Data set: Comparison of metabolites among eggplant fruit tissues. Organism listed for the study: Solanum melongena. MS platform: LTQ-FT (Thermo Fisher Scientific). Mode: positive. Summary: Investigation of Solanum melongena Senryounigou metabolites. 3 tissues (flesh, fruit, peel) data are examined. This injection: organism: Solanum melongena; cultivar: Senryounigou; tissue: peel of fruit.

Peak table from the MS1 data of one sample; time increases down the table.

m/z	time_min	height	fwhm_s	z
260.165	42.08	2.1e3	10	-
433.248	42.08	7.7e2	17	-
756.516	42.08	4.6e2	18	-
710.484	42.12	2.1e3	129	-
743.470	42.12	1.6e3	33	-
810.461	42.12	1.2e3	110	-
498.282	42.12	1.2e3	38	-
743.449	42.12	1.1e3	62	-
550.829	42.12	8.6e2	31	-
1103.758	42.12	6.8e2	24	-
377.035	42.12	5.2e2	21	-
378.016	42.16	1.7e3	19	-
1202.794	42.16	1.3e3	23	-
520.272	42.20	1.4e3	25	-
260.175	42.20	1.3e3	18	-
747.519	42.20	8.7e2	21	-
743.412	42.20	8.3e2	57	-
1139.519	42.20	8.0e2	38	-
260.176	42.24	1.5e3	13	-
1128.609	42.24	1.2e3	16	-
1132.788	42.24	1.2e3	54	-
609.243	42.24	1.1e3	94	-
260.662	42.24	1.0e3	11	-
260.677	42.24	1.0e3	20	-
1132.613	42.24	9.7e2	18	-
540.591	42.24	7.6e2	73	-
743.432	42.24	7.4e2	28	-
1124.561	42.24	6.6e2	13	-
521.306	42.27	1.9e3	18	-
1118.634	42.27	1.8e3	54	-
260.159	42.27	1.8e3	16	-
260.157	42.27	1.4e3	16	-
1262.820	42.27	1.4e3	20	-
559.343	42.27	1.1e3	35	-
1118.851	42.27	8.7e2	13	-
551.339	42.27	8.0e2	51	-
260.170	42.31	3.8e3	18	2
520.378	42.31	2.2e3	14	-
520.287	42.31	2.1e3	20	-
260.667	42.31	1.7e3	20	-
811.920	42.31	1.6e3	68	-
1120.694	42.31	1.4e3	51	-
521.380	42.31	1.2e3	16	-
260.179	42.31	1.2e3	11	-
520.256	42.31	1.1e3	30	-
378.049	42.31	7.4e2	43	-
260.172	42.35	3.0e3	13	2
260.160	42.35	1.2e3	25	-
1119.556	42.35	8.5e2	24	-
173.444	42.35	7.8e2	13	-
520.369	42.38	3.5e3	19	-
1228.812	42.38	1.4e3	9	-
810.394	42.38	1.2e3	14	2
379.030	42.38	7.6e2	26	-
756.594	42.38	5.9e2	38	-
376.019	42.42	1.8e3	44	-
1147.760	42.42	8.4e2	20	-
235.161	42.42	6.5e2	12	-
610.311	42.42	5.7e2	35	-
571.473	42.46	2.2e3	51	-
378.016	42.46	2.1e3	35	-
1142.662	42.46	1.7e3	84	-
810.440	42.50	1.5e3	145	-
760.513	42.50	1.2e3	78	-
810.350	42.50	9.6e2	26	-
1134.795	42.50	8.6e2	15	-
685.448	42.50	6.8e2	41	-
376.060	42.50	6.6e2	28	-
1139.569	42.54	1.2e3	42	-
1126.688	42.54	1.1e3	18	-
610.299	42.54	7.0e2	10	-
702.526	42.54	5.5e2	21	-
872.537	42.58	1.8e3	18	-
1132.704	42.58	1.5e3	41	-
1124.601	42.58	7.8e2	13	-
1133.655	42.58	7.3e2	35	-
810.827	42.63	5.5e2	28	-
1118.861	42.67	1.0e3	16	-
810.961	42.67	8.8e2	38	-
727.510	42.67	7.9e2	25	-
378.011	42.67	5.4e2	22	-
295.227	42.72	1.7e3	11	-
1140.572	42.72	1.1e3	102	-
684.467	42.72	1.0e3	24	-
1123.622	42.72	7.9e2	48	-
377.045	42.72	7.7e2	35	-
541.281	42.76	2.2e3	25	-
572.477	42.76	5.1e2	19	-
1124.711	42.81	2.0e3	16	-
376.019	42.81	1.9e3	35	-
1124.738	42.81	1.3e3	40	-
249.206	42.81	9.0e2	39	-
1101.357	42.81	6.0e2	37	-
540.618	42.85	1.5e3	17	-
708.468	42.85	1.4e3	144	-
743.449	42.85	9.2e2	27	-
626.279	42.85	8.7e2	22	-
235.169	42.85	7.3e2	33	-
266.232	42.90	9.4e2	83	-
716.523	42.90	8.6e2	22	-
810.327	42.90	7.0e2	39	-
551.853	42.95	1.7e3	92	-
761.517	42.95	1.3e3	14	-
1123.553	42.95	1.1e3	65	-
609.229	42.95	1.1e3	79	-
724.490	42.95	8.3e2	25	-
189.015	42.95	6.5e2	34	-
540.929	42.95	5.4e2	30	-
683.405	42.95	5.4e2	19	-
736.455	42.99	7.2e2	45	-
811.373	42.99	5.3e2	19	-
1123.708	43.04	3.3e3	28	-
1120.755	43.04	1.8e3	19	-
1102.582	43.04	1.6e3	99	-
1123.814	43.04	1.2e3	14	-
810.849	43.04	6.5e2	38	-
559.855	43.08	9.9e2	16	-
1118.576	43.08	6.1e2	16	-
1101.613	43.13	2.2e3	97	-
338.341	43.13	2.0e3	19	-
1120.822	43.13	1.0e3	23	-
236.179	43.13	9.6e2	36	-
551.341	43.13	8.4e2	26	-
1102.838	43.13	7.7e2	38	-
573.318	43.17	2.0e3	30	-
381.036	43.17	2.0e3	113	-
555.314	43.17	7.7e2	37	-
956.557	43.17	6.7e2	13	-
380.012	43.17	6.5e2	21	-
295.227	43.21	2.2e3	13	-
1101.577	43.21	1.7e3	80	-
573.282	43.21	1.5e3	30	-
1124.711	43.21	1.4e3	18	-
1118.599	43.21	1.3e3	94	1
380.022	43.21	1.3e3	50	-
810.875	43.21	1.0e3	42	-
117.589	43.21	6.9e2	23	-
378.038	43.25	3.0e3	25	-
939.595	43.25	2.6e3	44	-
378.016	43.25	2.4e3	29	-
555.283	43.25	1.1e3	20	-
611.287	43.25	1.0e3	31	-
573.328	43.25	8.7e2	27	-
810.827	43.25	8.6e2	42	-
306.727	43.25	7.0e2	40	-
610.298	43.25	6.3e2	12	-
741.524	43.25	5.8e2	18	-
1132.707	43.30	1.9e3	33	-
1146.756	43.30	1.9e3	52	-
559.353	43.30	1.4e3	75	-
308.001	43.30	1.3e3	39	-
1124.513	43.30	9.5e2	70	-
776.603	43.30	7.3e2	15	-
654.510	43.34	3.3e3	57	-
954.556	43.34	2.8e3	67	-
590.330	43.34	2.7e3	25	-
555.273	43.34	1.8e3	18	-
609.266	43.34	1.6e3	138	-
614.472	43.34	1.2e3	35	-
609.243	43.34	9.1e2	22	-
684.469	43.34	8.8e2	20	-
559.844	43.34	6.9e2	25	-
954.526	43.38	2.0e3	62	1
960.575	43.38	1.3e3	37	-
955.660	43.38	1.2e3	63	-
573.271	43.38	8.2e2	30	-
938.531	43.38	8.0e2	33	-
775.560	43.42	2.6e3	57	1
1101.644	43.42	1.9e3	42	-
1494.884	43.42	1.8e3	27	-
1121.734	43.42	1.5e3	50	-
555.304	43.42	1.2e3	27	-
1133.793	43.42	1.1e3	70	-
1118.855	43.42	1.1e3	13	-
1132.613	43.42	9.4e2	50	-
775.496	43.46	2.6e3	65	1
1120.695	43.46	1.9e3	34	-
1133.710	43.46	1.8e3	22	-
688.499	43.46	1.5e3	54	-
1119.638	43.46	1.4e3	116	-
387.764	43.46	1.1e3	70	-
975.545	43.46	9.6e2	49	-
1103.705	43.50	4.0e3	162	-
757.526	43.50	2.3e3	32	-
614.500	43.50	2.3e3	62	-
937.653	43.50	1.3e3	70	-
937.472	43.50	1.1e3	70	-
610.260	43.50	9.3e2	82	-
307.241	43.50	9.2e2	15	-
249.206	43.50	8.4e2	34	-
1120.787	43.50	8.0e2	49	-
775.579	43.54	2.4e3	42	-
378.016	43.54	2.1e3	25	-
954.671	43.54	1.5e3	37	-
959.573	43.54	1.4e3	53	-
307.237	43.54	7.7e2	47	-
954.637	43.59	3.5e3	70	-
937.530	43.59	1.9e3	59	1
775.518	43.59	1.8e3	59	1
626.279	43.59	9.5e2	22	-
